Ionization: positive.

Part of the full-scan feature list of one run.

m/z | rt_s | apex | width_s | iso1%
933.726 | 249 | 7.9e3 | 2 | -
989.823 | 249 | 4.2e3 | 3 | -
993.580 | 249 | 3.8e3 | 2 | -
934.949 | 249 | 3.4e3 | 4 | -
988.589 | 249 | 1.5e4 | 1 | -
810.607 | 249 | 4.0e3 | 5 | -
990.056 | 249 | 3.7e3 | 3 | -
795.723 | 249 | 3.4e3 | 1 | -
738.264 | 250 | 4.1e3 | 2 | -
757.207 | 250 | 5.2e3 | 3 | -
946.319 | 250 | 3.8e3 | 3 | -
786.875 | 250 | 2.8e3 | 3 | -
393.225 | 251 | 3.5e3 | 4 | -
787.602 | 251 | 3.0e3 | 4 | -
213.146 | 252 | 2.6e3 | 2 | -
291.035 | 252 | 5.2e3 | 2 | -
293.029 | 252 | 3.2e3 | 2 | -
971.806 | 252 | 2.8e3 | 3 | -
219.899 | 253 | 2.9e3 | 3 | -
357.136 | 253 | 3.4e3 | 3 | -
266.174 | 253 | 5.0e3 | 3 | -
261.110 | 253 | 3.3e3 | 2 | -
836.027 | 253 | 2.7e3 | 3 | -
936.030 | 254 | 4.2e3 | 3 | -
950.308 | 254 | 3.3e3 | 5 | -
934.315 | 254 | 5.2e3 | 3 | -
761.597 | 254 | 3.4e3 | 8 | -
936.211 | 254 | 3.1e3 | 4 | -
856.788 | 255 | 4.1e3 | 3 | -
273.955 | 255 | 4.0e3 | 5 | -
845.444 | 255 | 3.4e3 | 2 | -
307.180 | 255 | 6.0e3 | 3 | -
932.669 | 255 | 5.8e3 | 4 | -
852.285 | 255 | 5.0e3 | 3 | -
932.853 | 255 | 4.4e3 | 5 | -
282.903 | 255 | 2.7e3 | 6 | -
929.494 | 255 | 1.5e4 | 3 | -
852.117 | 255 | 1.3e4 | 3 | -
786.576 | 255 | 1.3e4 | 4 | -
929.680 | 255 | 6.4e3 | 3 | -
314.136 | 255 | 4.8e3 | 3 | -
932.762 | 255 | 4.8e3 | 3 | -
856.619 | 255 | 3.9e3 | 5 | -
789.258 | 255 | 3.0e3 | 2 | -
730.463 | 256 | 3.9e3 | 3 | -
782.566 | 256 | 3.7e3 | 9 | -
890.644 | 256 | 3.2e3 | 3 | -
147.038 | 256 | 2.7e3 | 3 | -
810.597 | 256 | 2.4e3 | 3 | -
730.247 | 256 | 5.8e3 | 4 | -
239.969 | 256 | 6.7e3 | 3 | -
439.164 | 257 | 4.5e3 | 3 | -
867.630 | 257 | 3.0e3 | 3 | -
853.705 | 257 | 3.3e3 | 3 | -
398.341 | 258 | 1.2e4 | 3 | 27
290.075 | 258 | 6.1e3 | 4 | -
202.216 | 258 | 5.5e3 | 2 | -
797.271 | 258 | 2.8e3 | 3 | -
912.481 | 258 | 2.8e3 | 2 | -
353.230 | 259 | 4.8e3 | 3 | -
257.979 | 259 | 4.1e3 | 8 | -
950.255 | 259 | 2.4e3 | 3 | -
158.961 | 259 | 4.6e3 | 12 | -
929.586 | 259 | 4.1e3 | 3 | -
199.183 | 261 | 1.1e4 | 3 | -
262.239 | 261 | 5.7e3 | 2 | -
782.577 | 261 | 2.7e3 | 2 | -
961.240 | 261 | 2.7e3 | 2 | -
257.975 | 263 | 4.4e3 | 9 | -
129.070 | 263 | 9.6e3 | 2 | -
162.970 | 263 | 4.9e3 | 3 | -
91.053 | 263 | 3.1e3 | 2 | -
282.907 | 263 | 3.0e3 | 12 | -
162.021 | 263 | 2.8e3 | 2 | -
761.580 | 263 | 2.6e3 | 2 | -
194.154 | 263 | 6.4e3 | 14 | -
760.592 | 263 | 4.9e3 | 6 | -
245.138 | 264 | 3.9e3 | 3 | -
163.074 | 264 | 3.1e3 | 3 | -
226.215 | 264 | 2.5e3 | 2 | -
852.037 | 264 | 3.5e3 | 3 | -
828.020 | 264 | 2.4e3 | 3 | -
246.151 | 264 | 8.2e3 | 4 | -
766.120 | 264 | 2.6e3 | 3 | -
218.151 | 265 | 2.9e3 | 17 | -
185.022 | 265 | 3.3e3 | 25 | -
257.975 | 265 | 4.7e3 | 11 | -
181.086 | 265 | 3.2e3 | 3 | -
210.186 | 266 | 2.8e3 | 3 | -
826.996 | 266 | 3.0e3 | 2 | -
627.532 | 266 | 2.7e3 | 15 | -
129.069 | 267 | 1.7e4 | 3 | -
255.945 | 267 | 1.3e4 | 15 | -
162.970 | 267 | 6.1e3 | 3 | -
310.076 | 267 | 4.0e3 | 3 | -
277.209 | 267 | 3.0e3 | 1 | -
272.933 | 268 | 7.7e3 | 29 | -
929.042 | 269 | 3.2e3 | 3 | -
239.966 | 269 | 7.9e3 | 11 | -
867.784 | 269 | 3.4e3 | 3 | -
657.239 | 270 | 2.7e3 | 4 | -
657.232 | 270 | 2.9e3 | 10 | -
192.137 | 270 | 2.8e3 | 3 | -
280.100 | 271 | 7.9e3 | 1 | -
101.950 | 271 | 7.7e3 | 1 | -
282.903 | 271 | 3.3e3 | 7 | -
255.942 | 272 | 1.4e4 | 3 | -
927.221 | 272 | 3.0e3 | 2 | -
927.344 | 272 | 3.0e3 | 4 | -
927.473 | 272 | 2.7e3 | 2 | -
181.122 | 272 | 2.7e3 | 3 | -
282.907 | 273 | 3.4e3 | 9 | -
557.221 | 274 | 8.5e3 | 3 | 23
860.022 | 274 | 4.7e3 | 2 | -
938.391 | 274 | 7.6e3 | 4 | -
938.208 | 274 | 7.3e3 | 3 | -
860.272 | 274 | 4.8e3 | 2 | -
256.954 | 275 | 2.9e3 | 24 | -
287.173 | 276 | 9.2e3 | 3 | -
627.532 | 276 | 3.3e3 | 20 | 49
202.013 | 276 | 2.6e3 | 109 | -
367.135 | 277 | 6.8e3 | 3 | -
290.944 | 277 | 4.4e3 | 106 | -
282.903 | 278 | 3.5e3 | 4 | -
160.987 | 279 | 8.0e3 | 91 | -
955.735 | 279 | 2.5e3 | 2 | -
279.092 | 280 | 9.9e3 | 117 | -
141.983 | 280 | 3.8e3 | 2 | -
301.075 | 280 | 3.5e3 | 29 | -
362.192 | 280 | 4.7e3 | 3 | -
154.990 | 280 | 2.4e3 | 71 | -
786.601 | 281 | 4.1e3 | 20 | -
255.942 | 281 | 1.4e4 | 2 | -
271.184 | 282 | 8.1e3 | 4 | -
627.537 | 282 | 2.4e3 | 3 | -
344.211 | 283 | 4.5e3 | 3 | -
782.557 | 283 | 2.4e3 | 10 | -
308.125 | 284 | 4.3e3 | 3 | -
282.903 | 284 | 3.9e3 | 5 | -
270.168 | 284 | 2.4e3 | 3 | -
274.965 | 284 | 2.7e3 | 11 | -
236.999 | 285 | 3.3e3 | 73 | -
165.046 | 285 | 4.0e3 | 112 | -
761.587 | 285 | 3.0e3 | 16 | -
176.553 | 285 | 3.0e3 | 106 | -
360.750 | 286 | 2.9e3 | 3 | -
171.992 | 286 | 3.3e3 | 106 | -
786.606 | 286 | 2.9e3 | 2 | -
249.915 | 286 | 2.6e3 | 15 | -
359.289 | 287 | 7.1e3 | 2 | -
260.169 | 287 | 3.1e3 | 6 | -
255.945 | 287 | 1.4e4 | 8 | -
260.166 | 287 | 2.6e3 | 6 | -
115.963 | 287 | 2.5e3 | 3 | -
272.936 | 287 | 8.4e3 | 3 | -
156.041 | 287 | 4.9e3 | 130 | -
273.955 | 288 | 4.7e3 | 38 | -
130.966 | 290 | 1.9e4 | 82 | -
353.157 | 290 | 1.6e4 | 3 | 15
348.202 | 290 | 3.5e3 | 3 | -
786.599 | 290 | 3.0e3 | 3 | -
177.952 | 290 | 2.6e3 | 107 | -
255.942 | 290 | 1.4e4 | 2 | -
257.975 | 290 | 4.5e3 | 11 | -
265.106 | 291 | 2.8e3 | 3 | -
219.896 | 291 | 4.1e3 | 49 | -
365.274 | 291 | 3.6e3 | 2 | -
256.954 | 291 | 3.4e3 | 20 | -
215.924 | 292 | 2.4e3 | 3 | -
627.536 | 292 | 2.9e3 | 8 | -
282.907 | 293 | 4.3e3 | 17 | -
171.137 | 294 | 3.2e3 | 2 | -
260.925 | 294 | 2.4e3 | 8 | -
171.140 | 294 | 3.6e3 | 3 | -
256.263 | 294 | 3.0e3 | 3 | -
786.600 | 295 | 3.0e3 | 15 | -
90.526 | 296 | 3.9e3 | 46 | -
318.300 | 296 | 3.8e3 | 3 | -
627.540 | 296 | 2.4e3 | 6 | -
344.219 | 297 | 5.0e3 | 3 | -
684.162 | 298 | 8.1e3 | 3 | 36
700.128 | 298 | 1.1e4 | 3 | 35
357.083 | 298 | 5.7e3 | 4 | 44
348.079 | 298 | 5.1e3 | 4 | 41
557.164 | 298 | 3.4e3 | 3 | 38
336.572 | 299 | 3.4e3 | 4 | 49
149.022 | 299 | 2.9e3 | 3 | -
288.291 | 299 | 1.1e4 | 2 | 17
385.305 | 299 | 8.0e3 | 3 | 25
358.226 | 299 | 2.7e3 | 3 | -
249.915 | 299 | 2.6e3 | 8 | -
219.896 | 299 | 3.8e3 | 9 | -
782.569 | 299 | 2.4e3 | 3 | -
198.940 | 301 | 1.3e4 | 100 | -
280.100 | 301 | 9.4e3 | 2 | -
194.154 | 301 | 9.1e3 | 90 | -
273.955 | 301 | 8.4e3 | 25 | -
151.035 | 301 | 7.3e3 | 55 | -
231.910 | 301 | 6.8e3 | 3 | -
100.112 | 301 | 3.3e3 | 1 | -
